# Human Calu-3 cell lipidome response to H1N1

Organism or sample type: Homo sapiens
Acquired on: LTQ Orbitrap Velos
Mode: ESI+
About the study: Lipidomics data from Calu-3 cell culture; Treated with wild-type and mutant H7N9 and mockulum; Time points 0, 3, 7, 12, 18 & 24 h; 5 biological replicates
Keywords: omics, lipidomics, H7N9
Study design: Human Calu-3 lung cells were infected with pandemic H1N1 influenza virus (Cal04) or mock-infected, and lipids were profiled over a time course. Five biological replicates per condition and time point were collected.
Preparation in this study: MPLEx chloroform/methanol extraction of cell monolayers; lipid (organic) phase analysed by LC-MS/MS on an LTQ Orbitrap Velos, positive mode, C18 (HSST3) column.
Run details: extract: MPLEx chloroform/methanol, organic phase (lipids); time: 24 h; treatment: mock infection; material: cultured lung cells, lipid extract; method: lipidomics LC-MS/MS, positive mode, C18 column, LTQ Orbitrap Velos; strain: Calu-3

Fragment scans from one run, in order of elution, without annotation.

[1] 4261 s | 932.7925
599.6246:35 600.6930:14 601.5884:10 602.6471:8 621.6144:22 622.7792:6 625.7380:10 626.5654:10 627.6239:20 628.8452:16 647.5647:44 648.6277:21 649.6492:100 650.5793:33 651.6903:14 653.5997:7 654.9492:5 675.6616:38 676.6714:30 814.2231:4 916.1682:7

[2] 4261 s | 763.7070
95.0844:8 97.1000:24 103.0741:4 109.0999:5 111.1156:15 123.1157:3 135.1147:4 145.1198:7 173.1515:5 184.0706:100 185.0739:18 186.0752:9 201.1821:28 229.2134:16 257.2437:18

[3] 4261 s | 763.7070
281.3244:3 364.9294:3 439.3596:11 453.6706:19 467.3666:5 493.4861:10 495.5493:43 507.5867:100 521.6384:10 535.5934:33 563.7069:87 591.6421:10 607.6115:15 614.3669:4 619.8917:20 630.9379:15 707.5239:7 721.9028:8 737.3108:14 740.3123:3 745.6866:13 746.8307:17 758.0409:32

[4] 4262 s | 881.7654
95.0844:11 97.1001:4 109.0998:7 111.1154:3 121.0995:4 123.1154:4 135.1150:4 184.0707:100 185.0743:9 239.2331:5 247.2388:3 265.2490:13 305.2401:3 549.4800:3 571.4598:3 577.5108:93 578.5147:5 599.4923:89 600.4986:4 603.5258:40 625.5078:43

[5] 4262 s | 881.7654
571.5757:4 577.5700:11 599.5305:100 603.6985:4 625.5795:38

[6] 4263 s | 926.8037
91.0531:30 93.0687:20 95.0843:56 97.0999:19 105.0685:22 107.0842:16 109.0997:40 111.1154:15 117.0685:15 119.0839:36 121.0995:34 123.1152:20 131.0838:20 133.0993:28 135.1149:29 145.0990:17 147.1146:17 149.1306:12 161.1303:12 171.1146:12 175.1452:11 201.1603:11 203.1763:53 265.2488:21 269.2223:16 287.2328:14 313.2697:14 339.2841:35 341.3000:36 577.5120:34 579.5253:17 603.5251:19 605.5416:100 625.5088:35 627.5247:51 653.5396:41

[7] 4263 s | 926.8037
287.1847:7 577.6233:18 579.6620:8 599.5841:3 603.6344:13 605.5666:81 625.5359:24 627.5873:23 653.6254:18 891.8564:8 909.8405:100

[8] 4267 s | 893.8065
239.2737:22 311.3114:16 358.7706:16 369.1919:24 423.3690:14 460.3193:22 467.0237:15 521.6157:15 531.5891:17 537.5212:22 552.7925:18 555.5146:55 563.6473:100 564.6406:33 565.7365:18 573.6090:18 577.9247:14 585.6602:28 593.7748:19 607.5133:13 637.4606:36 638.4893:19 650.8692:13 651.6863:55 652.5096:25 653.6547:27 655.8420:15 696.5190:19 704.9178:14 707.7458:17 756.9651:14 767.5500:22 863.2428:27 866.1493:12 875.9529:56 876.9996:18

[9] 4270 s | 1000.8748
501.2449:13 508.0685:4 576.5706:10 729.6804:18 757.6320:12 789.6886:24 805.5300:21 806.3112:19 808.7258:7 814.3323:19 869.7084:13 937.3336:7 940.1492:14 962.9464:16 965.1667:38 982.1898:100 983.0424:43 984.5747:33 986.0433:36

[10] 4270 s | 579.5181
93.0689:15 94.0722:4 95.0845:100 96.0879:26 97.1001:39 98.1035:11 107.0843:13 108.0877:4 109.1000:64 110.1033:19 111.1156:12 112.1189:3 121.0998:31 122.1031:13 123.1154:25 124.1187:8 135.1152:26 136.1186:12 137.1308:9 138.1341:4 149.1306:12 150.1340:6 151.1462:5 163.1461:4 165.1618:3 239.2341:3 247.2394:3 248.2422:3 265.2495:4 266.2527:5 579.5169:5

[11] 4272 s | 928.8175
93.0688:5 95.0844:28 97.1000:11 107.0842:6 109.0998:18 111.1154:6 119.0842:3 121.0996:14 123.1153:12 135.1150:15 137.1305:5 149.1304:8 151.1464:3 163.1457:5 177.1611:3 247.2385:6 263.2333:7 265.2489:21 291.2641:7 293.2796:7 339.2845:7 575.4932:3 601.5106:42 603.5256:39 629.5415:100 631.5566:33 657.5748:4

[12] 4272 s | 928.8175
575.6166:6 601.6022:36 603.5765:27 605.6841:4 606.6187:5 607.6033:5 627.6376:4 629.5872:100 630.2418:4 631.6600:19 657.7278:4 893.9924:13 911.9507:77

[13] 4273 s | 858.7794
93.0690:4 95.0843:40 97.1000:26 107.0845:5 109.0999:31 111.1155:13 121.0994:14 123.1152:17 125.1305:4 133.1000:4 135.1151:15 137.1307:7 139.1107:3 149.1308:9 151.1461:5 161.1294:3 163.1449:4 177.1623:3 184.0707:100 185.0743:26 186.0752:15 239.2333:9 247.2384:3 265.2499:6 313.2693:14 417.3953:3 511.4788:8 529.4896:30 547.4927:4 603.5258:30

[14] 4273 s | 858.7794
313.3324:5 529.5405:11 547.5071:7 575.6151:5 577.5767:26 603.5409:100 604.5374:3 841.8142:15

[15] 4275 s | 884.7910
202.8344:5 287.1957:4 343.4026:9 379.2060:8 417.4020:12 475.5123:7 519.5002:4 527.5118:6 529.5160:30 545.4066:8 563.6189:13 567.8228:5 573.6652:5 579.7709:4 580.7125:9 589.6735:10 600.5924:42 601.6792:74 602.4829:41 603.5845:100 618.3483:8 626.5826:5 627.6561:26 628.6741:5 629.7036:49 632.6205:7 650.1805:5 661.6597:3 711.2937:3 717.5529:11 727.8448:7 786.7642:3 841.6754:10 866.8622:8 867.8728:13

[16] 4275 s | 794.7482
184.0838:13 264.3334:3 315.1144:2 366.2470:3 385.4285:8 418.8546:4 434.4293:5 443.1357:2 458.3790:2 480.4585:3 481.8523:2 506.4659:2 535.6572:4 574.4756:2 575.4661:3 636.7888:4 699.3331:3 722.3501:7 724.0164:3 735.5800:6 736.4336:5 738.9159:3 739.8009:2 753.7135:4 766.0674:9 778.3535:3 794.7474:100

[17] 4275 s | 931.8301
93.0684:13 95.0844:58 96.0874:16 97.1000:22 107.0841:11 109.0997:38 111.1149:11 121.0996:26 122.1025:13 123.1155:25 124.1189:8 135.1148:22 136.1184:16 137.1308:10 149.1309:10 150.1342:11 163.1456:8 184.0704:17 265.2494:12 266.2511:24 339.2886:8 578.5194:8 602.5140:25 603.5200:50 604.5245:58 605.5341:40 606.5376:27 629.5436:13 630.5441:43 631.5481:100 632.5552:99 633.5641:41 634.5659:31 647.4860:14 649.5147:8 659.5790:7

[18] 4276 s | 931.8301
576.7072:4 577.6154:4 578.6522:3 601.5069:4 602.5964:15 603.5702:28 604.5813:28 605.5818:21 606.5850:13 627.7008:5 629.5668:6 630.6154:30 631.6083:63 632.5890:55 633.6063:16 634.6519:15 647.5688:5 658.6631:4 896.8657:12 913.9598:10 914.8773:100 931.8307:24

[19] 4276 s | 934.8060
95.1335:5 100.1106:19 105.9477:6 114.9840:6 124.1567:5 145.0832:6 184.0707:100 275.2065:6 311.2899:16 370.3307:7 405.4538:6 465.4082:6 602.5198:8 615.2526:6 624.4885:9 626.5088:9 629.5391:9 630.5422:25 651.5202:18 652.5268:30 654.5405:11 784.5868:6

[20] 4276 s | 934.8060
266.2250:3 283.2207:4 311.3540:4 589.6192:64 599.6207:6 604.7566:3 613.5478:5 615.8138:4 623.5932:42 624.6618:14 625.5510:26 626.5845:13 627.7064:9 630.6527:3 631.5559:11 633.6229:4 635.6686:14 647.6741:3 648.6540:5 649.7056:15 651.6350:100 652.7338:43 653.5981:23 654.6920:17 677.6551:4 692.8826:5 737.7942:4 852.7542:4 916.7876:11 917.8933:69

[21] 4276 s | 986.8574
513.3422:7 574.7094:8 575.6465:9 577.5935:53 578.5222:100 580.4789:12 602.5723:11 603.5540:48 604.5986:73 605.6252:14 606.5541:11 632.5654:10 633.6028:8 637.7306:7 639.6962:22 640.6995:17 641.6605:12 646.7191:7 661.3582:6 676.7090:15 686.7490:8 700.8655:7 701.5577:10 703.7245:7 752.8683:8 792.1866:7 854.7102:7 898.2408:8 908.6204:8 926.9407:11 928.8329:20 951.5255:16 967.8700:27 968.9648:66 969.9652:72 978.1226:9

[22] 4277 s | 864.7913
95.0846:8 97.1002:4 109.1001:9 121.0998:4 123.1155:5 135.1148:3 159.1142:4 171.1145:4 173.1294:3 175.1458:3 185.1298:4 199.1451:8 201.1262:4 213.1606:11 227.1761:7 239.2353:4 269.2230:9 283.2037:4 283.2378:9 293.2232:19 311.2328:100 313.2687:9 537.5171:15 565.5127:10 566.5143:19 577.5079:9 578.5146:16 591.5250:10 592.5294:20 609.5209:5

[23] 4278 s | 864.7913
201.2469:3 239.1031:6 283.2585:4 311.1426:69 317.3169:9 331.3234:6 353.1383:3 369.3032:22 385.2879:3 421.6894:5 475.3757:7 509.6159:15 511.4331:4 535.5786:11 537.5933:100 553.3746:4 561.3988:5 569.3909:4 584.5779:3 599.6163:5 609.7220:22 623.5328:19 625.5557:8 637.6135:8 641.6680:5 729.2034:4 844.7708:3 847.7573:8 848.8706:8 850.6984:10

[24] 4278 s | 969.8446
390.1102:15 449.4767:14 493.6015:14 496.4601:20 592.3735:9 601.4708:13 621.6986:10 623.0244:10 639.8788:12 649.6001:14 654.5730:15 663.8334:11 684.5382:13 685.5218:12 686.4789:20 688.7759:10 711.3877:9 717.6328:31 738.8419:17 763.5874:25 764.3811:26 768.8241:15 803.9794:9 854.0828:13 882.5410:9 908.9578:33 911.2993:23 912.0592:21 913.0015:18 922.4930:18 925.5460:20 926.2838:12 935.7178:15 951.1097:66 951.9503:100 953.0217:24

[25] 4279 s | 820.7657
95.0336:6 95.1006:5 98.0063:4 110.9020:5 130.0236:4 146.9516:6 184.0710:100 185.0737:8 217.8157:5 254.0314:5 265.2898:5 288.2930:5 298.0945:5 521.4481:14 547.4622:8 549.4800:15 575.4923:9

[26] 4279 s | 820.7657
184.0695:11 236.0954:20 307.0764:13 316.9164:17 431.7314:3 483.1071:5 549.9402:13 563.6142:12 635.1747:8 645.0267:8 673.6532:13 696.5272:12 761.6133:15 762.8796:20 765.8735:20 788.9963:100 790.1099:26 797.5833:10 803.2240:8

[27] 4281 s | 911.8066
93.0687:7 95.0844:31 97.0999:18 107.0843:7 109.0998:25 111.1152:8 119.0836:5 121.0996:18 123.1153:16 133.0993:4 135.1150:18 137.1306:8 149.1305:10 151.1463:5 161.1305:5 163.1459:5 165.1612:4 177.1613:6 184.0707:12 265.2492:8 289.2490:12 339.2846:14 345.2749:4 527.4700:6 545.4839:12 553.4911:6 555.5051:25 571.5009:9 573.5165:33 581.5273:4 601.5078:8 627.5251:18 629.5419:24 655.5577:10 893.7859:6 911.7933:100

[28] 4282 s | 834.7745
97.9034:6 104.8992:6 112.0908:5 184.0708:100 185.0740:33 186.0746:22 282.2466:7 296.7126:6 320.1639:6 563.5083:6 590.7154:6 645.1558:6 689.0969:7

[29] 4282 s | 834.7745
495.1432:30 503.4465:12 535.2863:22 577.7522:33 717.8177:8 752.6392:52 784.4694:23 807.2588:22 809.1960:31 816.6956:100

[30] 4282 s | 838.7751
95.0845:25 96.0873:3 97.1001:9 109.0998:16 110.1030:4 111.1151:7 123.1155:12 137.1304:5 184.0708:9 239.2339:13 240.2378:5 313.2701:6 509.4658:8 537.4827:12 538.4822:20 551.4944:23 552.4982:47 565.5114:48 566.5145:100 579.5259:6 580.5307:20 594.5493:5 774.5354:3

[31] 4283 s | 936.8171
311.3289:4 313.2956:4 589.7216:18 590.6190:28 591.6822:27 604.6054:4 605.5199:4 606.6202:3 612.5620:3 623.4432:3 624.6265:8 625.6201:9 626.6246:8 627.6080:16 628.6760:7 629.5044:3 637.6273:7 650.5583:5 651.5510:20 652.6264:47 653.6902:58 654.5426:15 655.5686:12 677.6132:3 678.6625:5 679.5923:7 680.6674:3 876.7496:5 878.5748:3 901.9655:5 918.0388:7 918.8373:13 919.8430:100 920.5712:4

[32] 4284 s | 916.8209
95.0844:17 97.1000:9 109.0998:11 111.1155:5 121.0996:9 123.1152:6 135.1151:11 137.1306:3 149.1304:7 247.2387:6 265.2490:19 279.2648:7 339.2845:4 589.5104:14 603.5258:49 617.5417:100 631.5557:9

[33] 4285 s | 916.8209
313.3084:2 351.3165:1 354.3091:1 375.2626:1 563.6100:1 577.5133:2 587.7239:2 588.7659:2 589.7472:2 603.5776:18 605.3610:2 616.8827:4 617.6302:21 621.6105:1 631.6290:2 633.5935:2 635.8701:1 858.8516:2 860.9744:3 898.8828:1 899.9316:4 916.8275:100

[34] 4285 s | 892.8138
95.0843:35 96.0877:11 97.1000:22 109.0997:29 110.1029:10 111.1153:11 121.0997:16 123.1150:14 124.1186:6 135.1149:18 137.1306:9 149.1303:7 184.0697:10 265.2489:23 266.2515:14 269.2226:6 280.2681:6 293.2207:9 294.2268:6 311.2328:35 312.2360:18 564.4907:8 565.5033:9 577.5062:13 578.5143:48 579.5168:49 591.5246:28 592.5291:93 593.5322:100 604.5274:24 605.5311:28 606.5383:6 607.5525:8 617.5421:10 618.5446:39 619.5472:48

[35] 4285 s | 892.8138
213.1058:4 293.2791:7 311.2285:27 312.2138:17 339.2556:7 531.5795:3 536.4844:4 563.5448:65 564.5945:100 576.6041:4 609.4452:10 610.5463:32 619.5868:3 636.6876:3 638.5707:3 650.2423:26 651.4128:4 652.6154:10 874.8712:16 875.8193:8

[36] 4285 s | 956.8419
574.5902:3 602.6620:4 603.6414:5 604.6973:5 605.6727:8 627.7151:5 628.7571:8 629.6814:11 630.7405:6 631.7111:10 632.6929:5 633.7122:6 655.7581:6 656.6035:13 657.6301:29 658.6882:8 659.7604:6 673.5848:6 675.8408:4 683.8455:5 921.9692:15 938.4790:6 939.8542:100

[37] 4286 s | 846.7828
184.0580:39 306.1608:11 342.6707:11 387.2486:20 507.6002:9 547.6245:29 549.6758:100 563.4307:21 564.6746:47 574.6359:20 575.5741:88 577.7716:40 587.5105:47 595.5176:14 601.6973:17 621.4703:21 661.6439:16 706.6571:20 716.7693:13 738.2209:42 786.4479:25 803.5859:23 805.6041:90 828.7828:17 829.6282:17

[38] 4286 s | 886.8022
93.0688:3 95.0844:19 97.1001:6 107.0842:5 109.0999:12 121.0998:6 123.1151:6 124.9984:5 135.1148:6 149.1305:3 184.0707:100 185.0744:3 289.2488:5

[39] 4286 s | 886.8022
290.2264:6 313.3660:4 325.3441:6 335.3387:4 339.1558:5 481.3608:8 527.5707:7 528.5142:23 545.5616:7 546.4951:18 547.5142:4 555.6213:17 556.5844:16 558.7078:4 572.6302:5 574.4564:16 578.6348:6 580.6036:15 584.7595:9 601.6473:44 602.5416:95 603.4936:19 604.5531:46 627.6086:4 629.6138:28 630.5676:77 631.6828:4 633.0350:5 646.5001:7 649.6837:5 774.5863:4 787.6855:5 788.8368:8 813.9384:5 868.8291:100 869.9711:14

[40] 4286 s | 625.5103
91.0531:58 93.0687:49 95.0844:100 97.0635:9 97.0999:30 105.0685:44 107.0841:32 109.0998:63 111.1157:11 117.0684:25 119.0840:54 121.0995:59 123.1152:24 129.0683:13 131.0838:39 133.0993:44 135.1150:41 137.1302:9 143.0834:10 145.0990:18 147.1148:19 149.1306:19 157.0989:13 159.1148:13 161.1298:16 163.1459:9 171.1143:11 173.1299:11 175.1453:7 185.1300:8 203.1764:26 265.2492:12 269.2221:10 339.2845:86 393.2986:9 625.5089:76
